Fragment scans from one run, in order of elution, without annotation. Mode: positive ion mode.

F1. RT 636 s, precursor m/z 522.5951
>50%	522.5899
10-50%	90.9646 / 104.0043 / 138.0960 / 172.9700 / 195.1129 / 196.8523 / 218.9180 / 233.0286 / 254.0432 / 254.2754 / 277.1348 / 298.3246 / 348.9395

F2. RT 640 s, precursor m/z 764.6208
>50%	548.6136 / 550.6036 / 604.5714 / 606.5623
10-50%	256.8139 / 494.6502 / 544.6265 / 545.6425 / 546.6132 / 552.6056 / 602.5753 / 603.6083 / 605.6227 / 608.5561

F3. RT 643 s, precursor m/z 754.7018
>50%	432.6891 / 488.6507 / 490.6507
10-50%	254.8179 / 256.8174 / 269.2175 / 370.7375 / 372.7320 / 374.7328 / 430.6961 / 434.6906 / 436.6873 / 485.6896 / 486.6604

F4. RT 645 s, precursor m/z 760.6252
>50%	196.8605 / 372.7361 / 430.6921 / 432.6859 / 488.6572 / 546.6100 / 548.6100 / 550.6138
10-50%	254.8149 / 256.8179 / 374.7271 / 436.6869 / 547.6476 / 602.5712

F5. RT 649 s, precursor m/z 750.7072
>50%	374.7325 / 430.6943 / 432.6889
10-50%	361.2697 / 372.7370 / 376.7297 / 392.2822 / 425.7386 / 427.7313 / 428.6975 / 434.6844 / 483.7007 / 485.6871 / 486.6547

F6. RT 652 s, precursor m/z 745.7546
>50%	370.7354 / 372.7336 / 374.7307 / 425.7338
10-50%	254.8186 / 316.7731 / 367.7788 / 369.7764 / 371.7708 / 423.7361 / 427.7363 / 428.6947 / 430.6944 / 478.7302

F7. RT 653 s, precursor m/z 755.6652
>50%	432.6889 / 488.6534
10-50%	254.8152 / 256.8190 / 258.8117 / 361.2630 / 372.7281 / 374.7302 / 428.6948 / 430.6937 / 431.7285 / 434.6864 / 485.6912 / 486.6544

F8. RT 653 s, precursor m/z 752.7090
>50%	432.6912 / 488.6523
10-50%	254.8127 / 256.8161 / 314.7733 / 361.2701 / 372.7314 / 376.7271 / 392.2863 / 428.6942 / 430.6965 / 434.6878 / 486.6548 / 487.6954

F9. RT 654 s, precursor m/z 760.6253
>50%	254.8200 / 256.8173 / 430.6958 / 432.6923 / 488.6567 / 490.6532 / 546.6182 / 548.6104
10-50%	196.8515 / 312.7770 / 428.7026 / 434.6900 / 548.6894 / 550.6059

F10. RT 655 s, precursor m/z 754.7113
>50%	430.6944 / 432.6902 / 434.6866 / 488.6528
10-50%	254.8161 / 370.7385 / 374.7327 / 376.7259 / 429.7350 / 436.6878 / 485.6930 / 486.6625 / 487.6950 / 490.6544

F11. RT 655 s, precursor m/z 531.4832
>50%	531.4845
10-50%	97.0928 / 123.0343 / 231.0686 / 517.3351
<10%	193.1825 / 211.0458 / 217.0809 / 267.1172 / 270.0722 / 329.1504 / 357.1274 / 528.5725 / 529.4302

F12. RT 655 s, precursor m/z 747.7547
>50%	372.7356 / 374.7308 / 376.7303 / 430.6941
10-50%	369.7794 / 370.7415 / 425.7362 / 427.7364 / 428.6983 / 429.7303 / 432.6888 / 478.7368 / 510.5627 / 511.5480

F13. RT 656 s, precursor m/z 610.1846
>50%	355.0708
10-50%	167.0471 / 221.0768 / 239.0883 / 241.0885 / 285.0089 / 286.0081 / 287.0060 / 299.0563 / 300.0565 / 356.0701 / 415.0325 / 416.0306 / 420.9923

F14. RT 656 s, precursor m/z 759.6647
>50%	256.8178 / 432.6932 / 488.6555 / 490.6527 / 492.6507 / 546.6205 / 548.6104
10-50%	258.8132 / 374.7356 / 430.6974 / 434.6910 / 436.6937 / 494.6501 / 544.6136

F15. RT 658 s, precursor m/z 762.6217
>50%	548.6107 / 550.6086
10-50%	196.8568 / 254.8224 / 256.8172 / 258.8148 / 314.7722 / 372.7313 / 430.6954 / 432.6870 / 490.6579 / 546.6171 / 552.6109 / 604.5579

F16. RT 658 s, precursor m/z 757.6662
>50%	434.6867 / 488.6576 / 490.6500 / 546.6132
10-50%	258.8157 / 374.7334 / 388.7071 / 430.6971 / 432.6913 / 436.6983 / 485.6980 / 486.6563 / 544.6224 / 548.6120

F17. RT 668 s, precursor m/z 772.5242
>50%	110.0590
10-50%	109.0629 / 111.0793 / 196.8567 / 254.8180 / 256.8153 / 316.7763 / 372.7354 / 376.7240 / 430.6932 / 434.6909 / 490.6508 / 546.6135 / 664.5359

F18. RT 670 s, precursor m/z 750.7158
>50%	372.7349 / 430.6931 / 432.6914
10-50%	198.8571 / 254.8206 / 370.7416 / 374.7350 / 376.7311 / 427.7360 / 428.6990 / 434.6889 / 485.7024 / 486.6598 / 488.6610

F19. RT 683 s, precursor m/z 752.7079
>50%	430.6976 / 432.6910 / 488.6542 / 490.6536
10-50%	254.8165 / 258.8102 / 372.7330 / 374.7325 / 376.7246 / 428.6950 / 434.6905 / 483.7021 / 485.6996 / 486.6600

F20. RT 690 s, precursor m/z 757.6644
>50%	256.8127 / 374.7301 / 428.6950 / 432.6918 / 434.6843 / 488.6546 / 544.6158 / 548.6073
10-50%	363.2693 / 372.7359 / 436.6884 / 486.6564 / 494.6544 / 543.6501

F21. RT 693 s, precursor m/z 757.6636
>50%	430.6950 / 488.6570 / 490.6523 / 546.6106 / 548.6160
10-50%	200.8530 / 256.8160 / 374.7348 / 432.6892 / 434.6885 / 436.6830 / 486.6534 / 491.6723 / 544.6245

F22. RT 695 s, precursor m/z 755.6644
>50%	430.6926 / 432.6919 / 434.6845 / 488.6539 / 490.6512
10-50%	196.8562 / 198.8542 / 372.7376 / 376.7253 / 380.7903 / 436.6958 / 485.6927 / 486.6507 / 546.6165

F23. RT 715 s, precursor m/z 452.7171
>50%	452.7183
10-50%	80.9781 / 97.0454 / 102.1297 / 138.9687 / 168.1231 / 196.9886 / 219.1619 / 223.2164 / 255.2176 / 259.2199 / 299.1472 / 337.2900 / 337.3338

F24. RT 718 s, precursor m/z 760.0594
>50%	430.9197 / 432.9229 / 488.9095 / 490.9060 / 492.9035 / 546.8977 / 548.8949
10-50%	254.9505 / 256.9472 / 258.9444 / 314.9431 / 374.9248 / 486.9139 / 550.8960

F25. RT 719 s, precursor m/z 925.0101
>50%	625.5458 / 626.5505 / 627.5484 / 643.5598
10-50%	117.1423 / 240.8172 / 628.5456 / 629.5466 / 644.5688 / 645.5544 / 905.0012 / 905.9750 / 922.0009 / 922.4889

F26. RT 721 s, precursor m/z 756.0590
>50%	432.9169 / 488.9098 / 490.9037
10-50%	152.0826 / 196.9634 / 254.9548 / 256.9515 / 376.9210 / 383.9542 / 428.9189 / 430.9176 / 434.9131 / 492.9033 / 546.9009

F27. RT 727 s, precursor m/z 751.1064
>50%	430.9162 / 432.9181
10-50%	254.9551 / 370.9308 / 372.9321 / 374.9277 / 376.9219 / 427.9565 / 428.9236 / 429.9697 / 434.9145 / 482.9809 / 483.9450 / 488.9022

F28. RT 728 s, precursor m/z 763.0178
>50%	548.9017 / 550.8936 / 604.8829
10-50%	256.9491 / 488.9123 / 490.9088 / 491.9597 / 492.9040 / 545.9395 / 546.9008 / 552.8940 / 602.9008 / 606.8865 / 608.8757

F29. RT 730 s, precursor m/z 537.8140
>50%	82.9715 / 125.1145 / 150.8395 / 162.1312 / 169.1148 / 176.1505 / 181.1686 / 208.2130 / 217.2586 / 253.2648 / 264.8595 / 305.2727 / 332.3311 / 522.8522

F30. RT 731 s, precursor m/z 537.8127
>50%	107.1250 / 124.1397 / 133.1423 / 192.1677 / 198.9582 / 233.1370 / 239.2366 / 249.2803 / 252.1897 / 256.0537 / 258.7780 / 265.2412 / 338.2802 / 349.3334

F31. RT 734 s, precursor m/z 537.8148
>50%	81.8666 / 101.0753 / 109.1124 / 109.1478 / 117.1360 / 141.0113 / 220.0287 / 247.1725 / 257.9319 / 265.9775 / 294.1646 / 331.2631 / 346.3008 / 367.3478

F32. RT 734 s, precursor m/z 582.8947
>50%	96.9594 / 175.1282 / 199.2280 / 213.2533 / 221.0622 / 223.9989 / 231.1773 / 247.2194 / 256.9413 / 258.9548 / 279.2625 / 338.2884 / 339.2912 / 409.3909

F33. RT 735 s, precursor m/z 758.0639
>50%	490.9065
10-50%	254.9494 / 256.9492 / 372.9322 / 430.9218 / 432.9240 / 434.9151 / 436.9136 / 486.9124 / 488.9046 / 492.9043 / 494.9005 / 546.8926 / 548.8975

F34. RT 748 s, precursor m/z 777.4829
>50%	430.6960
10-50%	200.8494 / 254.8170 / 256.8137 / 258.8135 / 314.7735 / 370.7296 / 372.7310 / 374.7312 / 432.6940 / 434.6864 / 486.6559 / 564.5789 / 662.5287

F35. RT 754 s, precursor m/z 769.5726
>50%	254.8207 / 258.8128 / 428.7034 / 430.6936
10-50%	256.8163 / 314.7813 / 432.6951 / 434.6945 / 490.6505 / 492.6536 / 546.6070 / 548.6158 / 606.5756 / 664.5181

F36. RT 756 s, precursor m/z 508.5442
>50%	508.5456
10-50%	80.9349 / 256.2552 / 284.2910
<10%	88.0624 / 124.0687 / 158.8689 / 164.1110 / 169.0372 / 206.8849 / 215.9930 / 234.8892 / 256.1086 / 268.9564

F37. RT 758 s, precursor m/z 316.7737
>50%	82.9306
10-50%	80.9336 / 124.0710 / 140.8977 / 148.0928 / 149.0985 / 198.9841 / 213.1044 / 231.1143 / 233.1163 / 249.8136 / 256.1136 / 261.1053 / 315.1769

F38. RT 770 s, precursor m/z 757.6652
>50%	434.6903 / 490.6516
10-50%	239.0837 / 256.8115 / 258.8101 / 311.1857 / 374.7348 / 430.6918 / 432.6997 / 486.6598 / 488.6515 / 492.6507 / 544.6091 / 546.6066

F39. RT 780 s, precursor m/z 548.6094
>50%	101.0485 / 140.8927 / 190.0104 / 196.8598 / 216.9158 / 230.9779 / 254.8205 / 256.8171 / 371.1740 / 376.9796 / 385.3471 / 459.2112 / 495.8243 / 532.5057

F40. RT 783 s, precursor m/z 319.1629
>50%	319.1608
10-50%	107.0455 / 210.1256 / 212.1000 / 213.1057 / 237.1085 / 238.1070 / 242.1282 / 261.1029 / 278.1436
<10%	80.9342 / 168.0924 / 236.0987 / 279.1378

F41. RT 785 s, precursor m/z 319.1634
>50%	319.1634
10-50%	212.1007 / 213.1081 / 238.1038 / 278.1374
<10%	132.0682 / 148.8072 / 150.1001 / 193.0748 / 197.0823 / 200.1015 / 214.1082 / 237.1071 / 263.1182

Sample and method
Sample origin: Porites
Acquired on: maXis
Study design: Coral (Porites) samples were collected to allow 3D visualization of the coral metabolome.
This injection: material: coral tissue
Dataset: 3D Coral Metabolomics
Accession: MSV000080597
